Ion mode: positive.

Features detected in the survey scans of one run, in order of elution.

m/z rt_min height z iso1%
609.573 4.07 5.5e4 - -
762.952 4.07 5.4e4 - -
609.175 4.07 5.0e4 - -
614.553 4.07 4.6e4 1 50
514.313 4.07 4.2e4 3 86
765.192 4.07 3.9e4 2 57
614.953 4.07 3.6e4 - -
605.748 4.07 3.5e4 1 50
755.970 4.07 3.2e4 - -
744.956 4.07 3.1e4 2 46
503.310 4.07 2.8e4 - -
515.142 4.07 2.7e4 - -
614.354 4.07 2.6e4 - -
752.202 4.07 2.2e4 - -
752.690 4.07 2.0e4 - -
764.933 4.07 1.9e4 - -
756.219 4.07 1.8e4 - -
514.814 4.07 1.8e4 - -
618.380 4.07 6.3e4 1 47
614.174 4.07 6.2e4 - -
514.480 4.07 5.0e4 - -
761.969 4.07 4.8e4 - -
513.655 4.07 4.7e4 - -
603.574 4.07 4.2e4 - -
612.383 4.07 3.5e4 - -
766.972 4.07 3.5e4 - -
513.487 4.07 3.5e4 3 82
521.326 4.07 3.3e4 - -
511.644 4.07 3.0e4 - -
598.168 4.07 2.9e4 - -
617.757 4.07 2.8e4 - -
510.647 4.07 2.7e4 - -
615.157 4.07 2.5e4 - -
767.228 4.07 2.4e4 - -
763.689 4.07 2.4e4 2 76
618.957 4.07 2.3e4 - -
627.361 4.07 2.0e4 - -
619.559 4.07 1.6e4 - -
611.152 4.07 1.3e4 - -
617.386 4.08 6.3e4 - -
521.654 4.08 6.2e4 3 76
772.975 4.08 5.9e4 - -
522.645 4.08 4.9e4 - -
623.359 4.08 4.8e4 1 51
630.990 4.08 4.6e4 - -
518.154 4.08 4.4e4 - -
623.758 4.08 3.9e4 - -
517.987 4.08 3.5e4 3 80
610.574 4.08 3.5e4 - -
522.150 4.08 3.5e4 - -
776.199 4.08 3.3e4 - -
519.152 4.08 3.2e4 - -
520.168 4.08 3.1e4 3 60
625.558 4.08 3.0e4 - -
776.451 4.08 3.0e4 - -
517.503 4.08 2.8e4 - -
623.160 4.08 2.7e4 - -
626.562 4.08 2.6e4 - -
520.009 4.08 2.5e4 - -
524.835 4.08 2.3e4 - -
774.949 4.08 2.2e4 - -
627.761 4.08 2.2e4 - -
774.701 4.08 2.1e4 - -
623.958 4.08 2.1e4 - -
758.458 4.08 2.1e4 - -
598.366 4.08 2.0e4 - -
627.560 4.08 1.8e4 - -
517.661 4.08 1.5e4 - -
631.786 4.08 6.4e4 - -
528.990 4.08 6.1e4 - -
520.822 4.08 5.9e4 3 109
783.981 4.08 5.7e4 - -
525.493 4.08 5.7e4 - -
527.511 4.08 5.4e4 - -
784.965 4.08 5.1e4 - -
619.178 4.08 4.9e4 - -
632.363 4.08 4.3e4 - -
632.565 4.08 3.7e4 - -
635.567 4.08 3.7e4 - -
520.654 4.08 3.6e4 - -
529.817 4.08 3.6e4 - -
634.366 4.08 3.5e4 - -
526.151 4.08 3.5e4 - -
632.162 4.08 3.4e4 - -
635.367 4.08 3.2e4 - -
787.202 4.08 3.1e4 - -
787.458 4.08 3.1e4 - -
782.990 4.08 3.0e4 - -
615.975 4.08 2.7e4 - -
527.333 4.08 2.5e4 3 152
785.956 4.08 2.5e4 - -
632.764 4.08 2.3e4 - -
785.704 4.08 2.0e4 - -
525.006 4.08 2.0e4 - -
635.000 4.09 6.2e4 - -
795.724 4.09 5.7e4 - -
635.791 4.09 5.7e4 - -
794.985 4.09 5.6e4 - -
529.987 4.09 5.3e4 - -
635.990 4.09 5.2e4 - -
536.010 4.09 5.0e4 - -
525.323 4.09 4.9e4 3 101
532.014 4.09 4.5e4 - -
526.320 4.09 4.1e4 - -
640.969 4.09 4.1e4 1 56
795.468 4.09 3.8e4 2 117
639.794 4.09 3.6e4 - -
798.212 4.09 3.1e4 - -
643.169 4.09 3.0e4 - -
798.462 4.09 3.0e4 - -
633.166 4.09 2.7e4 - -
644.170 4.09 2.6e4 - -
525.153 4.09 2.4e4 - -
636.367 4.09 2.3e4 - -
640.767 4.09 2.2e4 - -
533.303 4.09 1.7e4 - -
628.961 4.09 1.5e4 - -
532.827 4.09 6.3e4 1 53
543.341 4.09 5.9e4 - -
644.795 4.09 5.6e4 - -
532.658 4.09 5.6e4 3 89
649.978 4.09 5.5e4 - -
533.659 4.09 5.3e4 - -
537.154 4.09 5.3e4 3 69
644.393 4.09 5.0e4 - -
629.990 4.09 5.0e4 - -
537.324 4.09 4.5e4 - -
539.516 4.09 4.5e4 - -
651.976 4.09 3.9e4 1 68
641.371 4.09 3.8e4 - -
648.600 4.09 3.8e4 - -
535.173 4.09 3.4e4 - -
539.173 4.09 3.3e4 - -
788.985 4.09 3.1e4 - -
641.571 4.09 2.8e4 - -
554.321 4.09 2.7e4 - -
645.369 4.09 2.7e4 - -
637.767 4.09 2.2e4 - -
796.965 4.09 2.0e4 - -
531.155 4.09 1.8e4 - -
542.018 4.10 5.1e4 3 100
647.608 4.10 5.1e4 - -
816.998 4.10 5.1e4 - -
806.981 4.10 4.8e4 - -
817.738 4.10 4.8e4 - -
544.492 4.10 4.7e4 3 97
657.403 4.10 4.7e4 - -
540.336 4.10 4.7e4 - -
638.800 4.10 4.3e4 - -
650.176 4.10 4.3e4 - -
660.985 4.10 3.4e4 - -
653.179 4.10 3.4e4 - -
660.585 4.10 3.1e4 - -
540.658 4.10 3.1e4 3 150
767.470 4.10 3.0e4 - -
650.379 4.10 2.6e4 - -
807.973 4.10 2.1e4 - -
660.381 4.10 2.0e4 - -
806.735 4.10 5.2e4 - -
551.834 4.10 5.2e4 3 131
549.347 4.10 5.1e4 2 58
548.163 4.10 5.1e4 3 97
542.667 4.10 4.8e4 - -
658.581 4.10 4.7e4 - -
548.333 4.10 4.7e4 3 73
546.521 4.10 4.6e4 2 84
653.598 4.10 4.4e4 - -
645.794 4.10 4.4e4 - -
658.983 4.10 4.3e4 - -
546.845 4.10 4.1e4 - -
642.189 4.10 4.1e4 - -
660.784 4.10 4.0e4 - -
817.989 4.10 3.9e4 - -
547.165 4.10 3.8e4 - -
654.601 4.10 3.6e4 - -
561.824 4.10 3.5e4 - -
553.172 4.10 3.4e4 - -
658.383 4.10 3.1e4 - -
535.331 4.10 3.0e4 - -
669.792 4.10 3.0e4 - -
820.482 4.10 3.0e4 - -
652.811 4.10 2.8e4 - -
810.995 4.10 2.5e4 - -
552.816 4.10 2.4e4 - -
659.181 4.10 2.4e4 - -
555.318 4.10 2.3e4 - -
556.323 4.10 2.1e4 - -
667.387 4.11 5.9e4 - -
558.845 4.11 5.7e4 - -
667.588 4.11 5.3e4 - -
559.668 4.11 5.1e4 2 85
828.006 4.11 4.9e4 - -
667.789 4.11 4.7e4 - -
828.740 4.11 4.6e4 - -
669.587 4.11 4.0e4 1 59
828.492 4.11 3.4e4 - -
661.984 4.11 3.4e4 - -
662.986 4.11 3.1e4 - -
668.990 4.11 3.0e4 - -
549.164 4.11 2.9e4 - -
556.024 4.11 2.9e4 - -
651.394 4.11 2.9e4 - -
651.196 4.11 2.5e4 - -
561.353 4.12 5.7e4 3 108
676.393 4.12 5.4e4 1 68
671.008 4.12 4.7e4 - -
675.812 4.12 4.5e4 - -
674.023 4.12 4.3e4 - -
839.749 4.12 4.1e4 - -
676.191 4.12 3.7e4 - -
679.416 4.12 3.7e4 - -
555.840 4.12 3.6e4 - -
676.591 4.12 3.6e4 - -
839.998 4.12 3.5e4 - -
670.790 4.12 3.4e4 - -
679.595 4.12 3.1e4 - -
570.827 4.12 2.7e4 - -
677.794 4.12 2.6e4 - -
560.824 4.12 2.6e4 - -
563.823 4.12 2.3e4 - -
833.006 4.12 2.1e4 - -
573.843 4.12 6.4e4 3 128
678.820 4.12 6.0e4 - -
679.024 4.12 5.9e4 - -
572.038 4.12 5.9e4 - -
565.530 4.12 5.8e4 - -
849.266 4.12 5.6e4 2 141
848.025 4.12 5.3e4 - -
568.532 4.12 5.2e4 - -
569.176 4.12 4.7e4 - -
682.827 4.12 4.3e4 - -
685.199 4.12 4.0e4 - -
680.014 4.12 4.0e4 - -
672.008 4.12 3.9e4 - -
850.756 4.12 3.9e4 - -
577.333 4.12 3.4e4 - -
567.327 4.12 3.0e4 - -
574.328 4.12 2.9e4 - -
851.005 4.12 2.9e4 - -
680.395 4.12 2.5e4 - -
687.626 4.13 5.9e4 - -
570.515 4.13 5.7e4 - -
570.349 4.13 5.7e4 3 106
582.682 4.13 5.5e4 - -
575.185 4.13 5.3e4 - -
859.034 4.13 5.0e4 2 169
560.345 4.13 4.7e4 - -
860.274 4.13 4.6e4 2 145
688.618 4.13 3.8e4 - -
583.836 4.13 3.8e4 - -
590.192 4.13 3.7e4 - -
574.677 4.13 3.7e4 - -
571.178 4.13 3.7e4 - -
861.763 4.13 3.7e4 - -
177.112 4.13 3.7e4 - -
584.835 4.13 3.6e4 - -
685.395 4.13 3.4e4 - -
688.398 4.13 3.1e4 - -
578.332 4.13 2.7e4 - -
696.000 4.13 2.6e4 - -
811.497 4.13 2.6e4 - -
581.836 4.13 2.4e4 - -
855.519 4.13 2.2e4 - -
581.683 4.13 6.1e4 2 70
583.193 4.13 5.5e4 - -
687.826 4.13 5.1e4 1 70
871.281 4.13 4.7e4 2 135
691.631 4.13 4.6e4 - -
221.138 4.13 4.2e4 - -
701.432 4.13 4.1e4 - -
870.036 4.13 4.1e4 - -
243.152 4.13 3.3e4 - -
133.085 4.13 3.1e4 - -
689.621 4.13 3.0e4 - -
589.337 4.13 2.9e4 - -
693.800 4.13 2.8e4 - -
699.638 4.14 6.3e4 - -
882.287 4.14 4.6e4 2 127
702.227 4.14 4.5e4 - -
584.527 4.14 4.4e4 - -
598.345 4.14 4.2e4 - -
702.810 4.14 3.8e4 - -
703.008 4.14 3.4e4 - -
585.686 4.14 3.4e4 - -
599.347 4.14 3.3e4 - -
702.411 4.14 2.9e4 - -
702.611 4.14 2.9e4 - -
767.465 4.14 2.7e4 - -
882.534 4.14 6.4e4 2 60
591.047 4.14 5.9e4 1 39
893.543 4.14 5.6e4 2 58
597.198 4.14 5.4e4 2 60
590.550 4.14 5.0e4 - -
592.190 4.14 4.9e4 3 101
592.359 4.14 4.9e4 3 95
711.415 4.14 4.9e4 1 43
594.867 4.14 4.9e4 - -
589.691 4.14 4.4e4 - -
709.244 4.14 4.2e4 - -
892.055 4.14 3.8e4 - -
596.342 4.14 3.7e4 2 84
711.611 4.14 3.6e4 - -
723.441 4.14 3.5e4 - -
593.190 4.14 3.4e4 - -
704.012 4.14 2.8e4 - -
884.025 4.14 2.7e4 - -
199.126 4.14 2.5e4 - -
712.015 4.14 2.3e4 - -
516.310 4.14 2.2e4 - -
719.237 4.15 6.1e4 - -
603.364 4.15 5.9e4 3 85
605.207 4.15 5.8e4 2 119
904.547 4.15 5.8e4 - -
603.525 4.15 5.5e4 - -
603.052 4.15 4.6e4 - -
265.163 4.15 4.1e4 - -
613.853 4.15 3.9e4 - -
893.293 4.15 3.9e4 2 131
718.051 4.15 3.2e4 - -
525.324 4.15 3.2e4 - -
607.349 4.15 3.1e4 - -
720.619 4.15 2.9e4 - -
726.857 4.15 2.8e4 - -
309.191 4.15 2.4e4 - -
726.053 4.15 6.3e4 - -
903.308 4.15 6.3e4 - -
610.855 4.15 5.8e4 - -
915.554 4.15 5.0e4 2 60
612.562 4.15 4.7e4 - -
904.799 4.15 4.7e4 - -
600.050 4.15 4.1e4 - -
604.199 4.15 3.9e4 2 115
610.354 4.15 3.8e4 - -
903.057 4.15 3.4e4 2 172
607.704 4.15 3.2e4 - -
914.062 4.15 2.9e4 - -
525.464 4.15 2.7e4 - -
731.425 4.15 2.2e4 - -
613.059 4.16 6.4e4 - -
736.452 4.16 6.4e4 1 61
914.563 4.16 5.9e4 - -
611.705 4.16 5.9e4 2 73
735.461 4.16 5.9e4 - -
737.046 4.16 5.8e4 - -
618.038 4.16 5.3e4 - -
614.204 4.16 5.2e4 2 102
734.861 4.16 4.9e4 - -
915.805 4.16 4.7e4 - -
914.820 4.16 4.3e4 - -
618.358 4.16 3.8e4 - -
621.358 4.16 3.5e4 - -
614.559 4.16 3.5e4 - -
619.860 4.16 3.3e4 - -
532.326 4.16 3.1e4 - -
740.455 4.16 3.1e4 - -
626.880 4.16 2.7e4 3 175
735.661 4.16 2.4e4 - -
917.045 4.16 2.2e4 - -
744.659 4.16 6.2e4 - -
744.267 4.16 5.8e4 - -
621.709 4.16 5.8e4 - -
623.390 4.16 5.5e4 - -
925.324 4.16 5.2e4 - -
625.712 4.16 5.0e4 2 66
925.570 4.16 4.8e4 1 80
627.389 4.16 4.7e4 3 116
613.204 4.16 4.7e4 - -
538.043 4.16 4.2e4 - -
743.666 4.16 4.1e4 - -
537.760 4.16 3.7e4 - -
627.863 4.16 3.7e4 - -
745.456 4.16 3.5e4 - -
534.762 4.16 3.3e4 - -
537.338 4.16 3.3e4 - -
926.312 4.16 3.0e4 2 154
634.219 4.16 3.0e4 - -
538.328 4.16 2.9e4 - -
635.866 4.16 2.7e4 2 99
537.050 4.16 2.7e4 - -
532.184 4.16 2.4e4 - -
758.461 4.16 2.4e4 - -
627.567 4.17 6.4e4 - -
550.479 4.17 5.4e4 - -
754.861 4.17 5.1e4 - -
543.627 4.17 4.9e4 - -
543.481 4.17 4.8e4 - -
754.656 4.17 4.7e4 - -
544.191 4.17 4.6e4 - -
936.329 4.17 4.6e4 2 78
936.579 4.17 4.6e4 - -
544.335 4.17 4.6e4 - -
754.062 4.17 4.5e4 - -
537.902 4.17 4.4e4 - -
752.467 4.17 4.0e4 - -
629.216 4.17 4.0e4 - -
937.570 4.17 3.9e4 - -
937.821 4.17 3.8e4 - -
544.047 4.17 3.6e4 - -
543.769 4.17 3.6e4 - -
538.757 4.17 3.4e4 - -
